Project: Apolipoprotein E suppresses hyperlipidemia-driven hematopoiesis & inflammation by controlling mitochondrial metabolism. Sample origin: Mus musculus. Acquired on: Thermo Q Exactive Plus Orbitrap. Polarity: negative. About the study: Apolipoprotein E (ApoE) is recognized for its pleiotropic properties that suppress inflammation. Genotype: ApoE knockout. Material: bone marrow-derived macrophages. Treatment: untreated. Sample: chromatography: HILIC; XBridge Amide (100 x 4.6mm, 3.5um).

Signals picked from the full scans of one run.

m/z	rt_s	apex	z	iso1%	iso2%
223.0201	240	1.7e5	-	-	-
332.1351	240	1.3e5	-	-	-
121.9441	240	1.1e5	-	-	-
128.0103	240	9.7e4	-	-	-
306.1197	240	7.6e4	-	-	-
262.9562	240	7.4e4	-	-	-
169.8342	241	1.0e6	-	-	-
167.8369	241	8.8e5	-	-	-
216.8805	241	8.1e5	-	-	-
171.8318	241	4.7e5	-	-	-
218.8765	241	3.8e5	-	-	-
182.9303	241	3.7e5	-	-	-
316.1406	241	1.8e5	-	-	-
68.0142	241	1.5e5	-	-	-
160.8683	241	1.2e5	-	-	-
118.9696	241	1.2e5	-	-	-
236.9713	241	8.7e4	-	-	-
143.0356	241	8.4e4	-	-	-
200.1740	241	6.4e4	-	-	-
197.8082	243	3.7e5	-	-	-
195.8109	243	2.8e5	-	-	-
158.9111	243	1.9e5	-	-	-
196.8534	243	1.9e5	-	-	-
167.8777	243	1.7e5	-	-	-
169.8775	243	1.4e5	-	-	-
153.8688	243	1.2e5	-	-	-
143.0213	243	1.0e5	-	-	-
219.8754	245	2.1e5	-	-	-
206.9748	245	1.5e5	-	-	-
112.9857	245	1.0e5	-	-	-
122.0248	245	8.5e4	-	-	-
89.0441	245	7.5e4	-	-	-
217.8785	247	6.6e5	-	-	-
196.9108	247	5.4e5	-	-	-
160.9116	247	2.2e5	-	-	-
204.0001	247	2.2e5	-	-	-
146.9085	247	1.7e5	-	-	-
105.0458	247	1.4e5	-	-	-
120.0567	247	6.1e4	-	-	-
118.0412	247	4.7e4	-	-	-
223.8726	248	3.5e5	-	-	-
158.9119	248	1.9e5	-	-	-
124.0405	248	1.6e5	-	-	-
197.0933	248	1.5e5	-	-	-
244.6874	248	7.9e4	-	-	-
105.0193	248	7.9e4	-	-	-
121.0316	248	4.9e4	-	-	-
246.8950	250	9.5e5	-	-	-
221.8746	250	5.4e5	-	-	-
247.8990	250	4.7e5	-	-	-
209.8656	250	3.3e5	-	-	-
62.0059	250	2.0e5	-	-	-
60.9762	250	1.8e5	-	-	-
209.6311	250	1.6e5	-	-	-
241.8993	250	1.5e5	-	-	-
82.0301	250	1.4e5	-	-	-
112.9225	250	1.3e5	-	-	-
244.2956	250	1.2e5	-	-	-
149.9448	250	1.2e5	-	-	-
248.9733	250	1.0e5	-	-	-
228.1602	250	9.4e4	-	-	-
243.5016	250	7.9e4	-	-	-
156.0669	250	7.8e4	-	-	-
61.4751	250	6.4e4	-	-	-
249.8920	252	9.3e5	-	-	-
159.9193	252	3.9e5	-	-	-
209.9358	252	3.7e5	-	-	-
209.8373	252	2.4e5	3	25	-
203.8693	252	1.9e5	-	-	-
209.9330	252	1.9e5	-	-	-
209.3211	252	1.6e5	-	-	-
332.8956	252	1.6e5	-	-	-
244.0022	252	1.5e5	-	-	-
222.9524	252	1.4e5	-	-	-
243.7608	252	1.3e5	-	-	-
465.7950	252	1.1e5	-	-	-
349.0379	252	9.5e4	-	-	-
114.0197	252	8.9e4	-	-	-
120.0166	252	8.6e4	-	-	-
245.9992	252	8.0e4	-	-	-
243.9426	252	7.5e4	-	-	-
243.1142	252	7.4e4	-	-	-
213.9511	253	3.4e5	-	-	-
210.0320	253	3.2e5	-	-	-
91.0303	253	2.8e5	-	-	-
209.8399	253	1.9e5	3	31	-
209.9838	253	1.4e5	-	-	-
396.0878	253	1.2e5	-	-	-
129.0388	253	1.1e5	-	-	-
550.7717	253	1.0e5	-	-	-
243.9161	255	1.7e5	-	-	-
210.5782	255	1.7e5	-	-	-
130.9923	255	1.7e5	-	-	-
227.7938	255	1.3e5	-	-	-
222.8740	255	1.2e5	-	-	-
211.9361	255	1.2e5	-	-	-
212.9087	255	1.1e5	-	-	-
102.0560	255	1.0e5	-	-	-
205.1084	255	7.5e4	-	-	-
240.9023	257	9.9e5	-	-	-
209.9388	257	8.9e5	-	-	-
209.9574	257	7.7e5	-	-	-
156.9125	257	4.7e5	-	-	-
62.0017	257	4.0e5	-	-	-
209.9626	257	3.8e5	-	-	-
209.8683	257	2.9e5	-	-	-
219.9774	257	2.6e5	-	-	-
62.0390	257	2.5e5	-	-	-
62.0893	257	2.3e5	-	-	-
61.9372	257	2.1e5	-	-	-
210.2656	257	2.1e5	-	-	-
209.9659	257	1.9e5	-	-	-
243.7979	257	1.4e5	-	-	-
244.0043	257	1.4e5	-	-	-
147.9631	257	1.2e5	-	-	-
205.8672	257	1.2e5	-	-	-
117.0752	257	1.1e5	-	-	-
518.8242	257	1.0e5	-	-	-
160.9079	257	9.5e4	-	-	-
164.0719	257	9.4e4	-	-	-
304.1041	257	9.2e4	-	-	-
62.0239	257	8.4e4	-	-	-
61.9525	257	7.8e4	-	-	-
172.1423	257	6.3e4	-	-	-
143.9916	258	9.2e5	-	-	-
240.9250	258	7.0e5	-	-	-
250.8919	258	6.9e5	-	-	-
159.9655	258	5.9e5	-	-	-
61.9861	258	5.4e5	-	-	-
243.8891	258	4.4e5	-	-	-
61.9754	258	4.2e5	-	-	-
199.9019	258	4.1e5	-	-	-
207.0664	258	4.0e5	-	-	-
62.9853	258	3.7e5	-	-	-
62.0063	258	3.1e5	-	-	-
242.9202	258	2.9e5	-	-	-
186.9060	258	2.0e5	-	-	-
61.8874	258	2.0e5	-	-	-
62.9925	258	1.6e5	-	-	-
209.3234	258	1.5e5	-	-	-
534.7980	258	1.5e5	-	-	-
163.9180	258	1.3e5	-	-	-
152.9114	258	1.3e5	-	-	-
116.0255	258	1.2e5	-	-	-
211.9574	258	1.1e5	-	-	-
251.8900	258	9.6e4	-	-	-
61.9777	258	7.4e4	-	-	-
97.0407	258	7.0e4	-	-	-
96.0092	258	6.5e4	-	-	-
66.0179	258	5.4e4	-	-	-
212.9545	260	2.3e5	-	-	-
150.9211	260	2.0e5	-	-	-
163.9557	260	1.4e5	-	-	-
200.9098	260	1.1e5	-	-	-
188.9042	260	1.0e5	-	-	-
297.2786	260	6.2e4	-	-	-
61.9860	262	3.5e5	-	-	-
61.9707	262	2.9e5	-	-	-
61.8879	262	2.0e5	-	-	-
106.9184	262	1.1e5	-	-	-
209.9165	262	9.0e4	-	-	-
160.0617	262	7.1e4	-	-	-
237.9504	262	5.6e4	-	-	-
348.8697	263	2.3e5	-	-	-
210.0302	263	2.2e5	-	-	-
231.9437	263	1.5e5	-	-	-
209.9130	263	1.5e5	-	-	-
158.9953	263	5.9e4	-	-	-
246.9014	265	3.4e5	-	-	-
247.9176	265	1.4e5	-	-	-
61.9380	265	1.1e5	-	-	-
209.9821	265	1.0e5	-	-	-
164.9442	265	6.1e4	-	-	-
188.0649	265	5.5e4	-	-	-
619.7791	265	5.0e4	-	-	-
244.9021	267	4.1e5	-	-	-
159.8870	267	2.6e5	-	-	-
163.9121	267	2.5e5	-	-	-
61.9932	267	1.9e5	-	-	-
121.0392	267	1.2e5	-	-	-
253.2178	267	6.6e4	-	-	-
328.0710	267	6.0e4	-	-	-
124.0017	267	5.1e4	-	-	-
139.0514	267	5.0e4	-	-	-
163.8821	267	4.7e4	-	-	-
61.9898	269	4.6e5	-	-	-
181.0146	269	2.3e5	-	-	-
250.0571	269	2.3e5	-	-	-
61.9826	269	1.7e5	-	-	-
224.8714	269	9.5e4	-	-	-
156.0668	269	5.6e4	-	-	-
191.0719	269	4.6e4	-	-	-
63.9925	270	8.7e5	-	-	-
162.9139	270	8.2e5	-	-	-
225.9993	270	5.9e5	-	-	-
115.9208	270	4.6e5	-	-	-
61.9906	270	2.6e5	-	-	-
61.9701	270	2.4e5	-	-	-
175.0614	270	1.9e5	-	-	-
433.8472	270	1.8e5	-	-	-
210.0586	270	1.2e5	-	-	-
244.0037	270	9.5e4	-	-	-
200.0235	270	7.7e4	-	-	-
61.9527	270	7.6e4	-	-	-
236.9712	270	6.9e4	-	-	-
306.1197	270	6.6e4	-	-	-
130.0410	270	5.3e4	-	-	-
65.9985	270	4.4e4	-	-	-
263.8917	272	1.7e5	-	-	-
119.0305	272	8.7e4	-	-	-
157.9765	272	7.3e4	-	-	-
223.0251	272	6.8e4	-	-	-
119.0001	272	3.5e4	-	-	-
164.9382	274	2.6e5	-	-	-
364.8435	274	1.7e5	-	-	-
244.0007	274	9.8e4	-	-	-
298.0603	274	6.6e4	-	-	-
118.0412	274	6.1e4	-	-	-
61.9952	274	4.4e4	-	-	-
159.0300	274	4.1e4	-	-	-
151.0614	274	4.0e4	-	-	-
552.7697	274	3.6e4	-	-	-
148.9703	275	1.7e5	-	-	-
163.9122	275	1.7e5	-	-	-
119.0395	275	8.8e4	-	-	-
243.1967	275	4.8e4	-	-	-
219.0067	277	2.7e5	-	-	-
61.9938	277	1.7e5	-	-	-
221.0039	277	8.5e4	-	-	-
449.8212	279	2.2e5	-	-	-
142.0412	279	7.6e4	-	-	-
130.0955	279	6.5e4	-	-	-
304.1040	279	6.3e4	-	-	-
66.0179	279	6.1e4	-	-	-
189.0406	279	4.4e4	-	-	-
62.0214	281	1.1e5	-	-	-
417.8734	281	6.5e4	-	-	-
243.7942	281	6.5e4	-	-	-
635.7526	281	6.0e4	-	-	-
126.0198	281	5.6e4	-	-	-
197.8524	281	5.3e4	-	-	-
139.1131	281	4.5e4	-	-	-
114.9364	282	6.1e5	-	-	-
136.8988	282	1.3e5	-	-	-
216.1687	282	5.4e4	-	-	-
96.9875	282	4.5e4	-	-	-
257.1032	284	8.7e4	-	-	-
119.0394	284	7.0e4	-	-	-
125.0357	284	5.8e4	-	-	-
343.1406	284	4.4e4	-	-	-
451.8193	284	4.1e4	-	-	-
137.8920	286	5.9e5	-	-	-
61.9861	286	2.3e5	-	-	-
134.9003	286	1.2e5	-	-	-
134.8893	286	1.2e5	-	-	-
354.0529	286	8.7e4	-	-	-
270.7783	286	5.0e4	-	-	-
132.9003	288	9.3e5	-	-	-
194.8558	288	2.7e5	-	-	-
138.8902	288	1.5e5	-	-	-
224.8038	288	6.5e4	-	-	-
116.0799	288	5.9e4	-	-	-
197.8081	288	4.1e4	-	-	-
200.1373	288	3.4e4	-	-	-
196.8534	289	2.0e5	-	-	-
226.0108	289	1.6e5	-	-	-
190.8595	289	1.1e5	-	-	-
141.0111	289	9.1e4	-	-	-
155.8659	289	8.9e4	-	-	-
198.8509	289	7.2e4	-	-	-
134.8523	289	4.9e4	-	-	-
178.8434	289	3.8e4	-	-	-
135.9211	291	2.1e5	-	-	-
216.8806	291	1.9e5	-	-	-
153.8688	291	1.1e5	-	-	-
158.8711	291	1.0e5	-	-	-
218.8763	291	1.0e5	-	-	-
251.0524	291	8.1e4	-	-	-
173.8291	291	7.8e4	-	-	-
354.0867	291	7.5e4	-	-	-
192.8564	291	6.7e4	-	-	-
137.9181	291	6.7e4	-	-	-
61.0204	291	5.9e4	-	-	-
176.8435	291	5.9e4	-	-	-
173.1073	291	4.2e4	-	-	-
200.1739	291	3.8e4	-	-	-
134.8376	291	3.5e4	-	-	-
304.0264	293	5.4e5	-	-	-
171.8318	293	3.0e5	-	-	-
136.8633	293	2.6e5	-	-	-
306.0234	293	2.2e5	-	-	-
304.0790	293	1.9e5	-	-	-
235.9537	293	1.9e5	-	-	-
268.0496	293	1.5e5	-	-	-
199.0614	293	1.5e5	-	-	-
121.9441	293	1.3e5	-	-	-
134.8903	293	8.9e4	-	-	-
329.1764	293	4.4e4	-	-	-
169.8342	295	7.0e5	-	-	-
209.1184	295	7.1e4	-	-	-
119.0398	295	6.7e4	-	-	-
138.8603	295	5.1e4	-	-	-
214.1168	295	4.1e4	-	-	-
120.0317	295	4.1e4	-	-	-
328.0712	295	3.6e4	-	-	-
167.8369	296	5.8e5	-	-	-
174.0854	296	6.4e4	-	-	-
171.0968	296	4.5e4	-	-	-
268.7790	296	4.2e4	-	-	-
287.1502	296	4.0e4	-	-	-
285.1348	296	3.8e4	-	-	-
132.8680	298	9.7e5	-	-	-
186.0855	298	3.7e4	-	-	-
283.1549	298	3.6e4	-	-	-
119.0316	300	5.8e4	-	-	-
142.9754	300	3.6e4	-	-	-
133.9919	301	5.7e4	-	-	-
163.9084	301	3.4e4	-	-	-
132.8680	303	9.8e5	-	-	-
134.8653	303	6.9e5	-	-	-
71.0140	303	5.6e5	-	-	-
119.9471	303	3.9e5	-	-	-
211.0977	303	3.7e5	1	14	-
149.9946	303	2.2e5	-	-	-
193.0506	303	1.9e5	-	-	-
108.9020	303	1.4e5	-	-	-
232.9793	303	1.1e5	-	-	-
241.0835	303	8.4e4	-	-	-
287.2230	303	6.9e4	-	-	-
171.0953	303	6.8e4	-	-	-
135.9453	303	5.9e4	-	-	-
200.0931	303	5.9e4	-	-	-
154.0876	303	5.7e4	-	-	-
171.1091	303	5.5e4	-	-	-
157.9709	303	4.9e4	-	-	-
267.0792	303	4.8e4	-	-	-
339.1220	303	4.3e4	-	-	-
199.9814	303	3.9e4	-	-	-
323.1483	303	3.7e4	-	-	-
241.0507	305	4.4e4	-	-	-
110.8990	308	8.4e4	-	-	-
224.8036	308	4.2e4	-	-	-
360.7151	308	3.3e4	-	-	-
242.1763	310	3.7e5	1	15	-
121.0140	310	4.4e4	-	-	-
269.2487	310	3.6e4	-	-	-
100.0040	312	9.1e5	1	3	-
303.0488	312	4.7e5	-	-	-
267.0907	312	4.4e5	1	12	-
192.0490	312	2.6e5	-	-	-
277.0598	312	1.9e5	-	-	-
194.9060	312	1.8e5	-	-	-
221.0820	312	1.5e5	-	-	-
253.1059	312	1.3e5	-	-	-
117.9288	312	1.3e5	-	-	-
191.1079	312	6.6e4	-	-	-
175.1225	312	4.1e4	-	-	-
138.0198	312	3.9e4	-	-	-
168.0668	314	9.5e5	1	10	-
333.0919	314	5.2e5	1	20	-
204.0434	314	1.5e5	-	-	-
267.0718	314	9.8e4	-	-	-
301.1044	314	6.5e4	-	-	-
150.0562	314	6.4e4	-	-	-
279.0570	314	6.3e4	-	-	-
309.1380	314	4.5e4	-	-	-
265.0601	314	3.5e4	-	-	-
261.1708	314	3.2e4	-	-	-
135.0453	315	8.8e5	-	-	-
269.0798	315	9.6e4	-	-	-
418.0421	315	8.9e4	-	-	-
377.1644	315	8.9e4	-	-	-
224.0332	315	6.2e4	-	-	-
99.0815	315	6.2e4	-	-	-
188.0566	315	5.9e4	-	-	-
206.0405	315	5.1e4	-	-	-
200.0025	315	5.0e4	-	-	-
225.1498	315	4.8e4	-	-	-
153.0228	315	4.0e4	-	-	-
217.0484	315	3.7e4	-	-	-
351.1484	315	3.6e4	-	-	-
129.0195	317	6.7e5	-	-	-
257.1760	317	1.5e5	-	-	-
153.0923	317	5.7e4	-	-	-
173.1255	317	4.5e4	-	-	-
222.7914	317	4.0e4	-	-	-
289.1658	317	3.8e4	-	-	-
327.0675	317	3.2e4	-	-	-
391.2859	319	2.5e5	1	27	-
171.1105	319	6.8e4	-	-	-
247.9929	319	6.0e4	-	-	-
249.9907	319	5.7e4	-	-	-
159.0301	319	4.9e4	-	-	-
113.0973	319	4.3e4	-	-	-
154.0372	319	3.7e4	-	-	-
195.9060	319	3.5e4	-	-	-
365.1641	319	3.5e4	-	-	-
111.0201	320	4.6e5	-	-	-
266.0791	320	2.6e5	-	-	-
194.0130	320	1.7e5	-	-	-
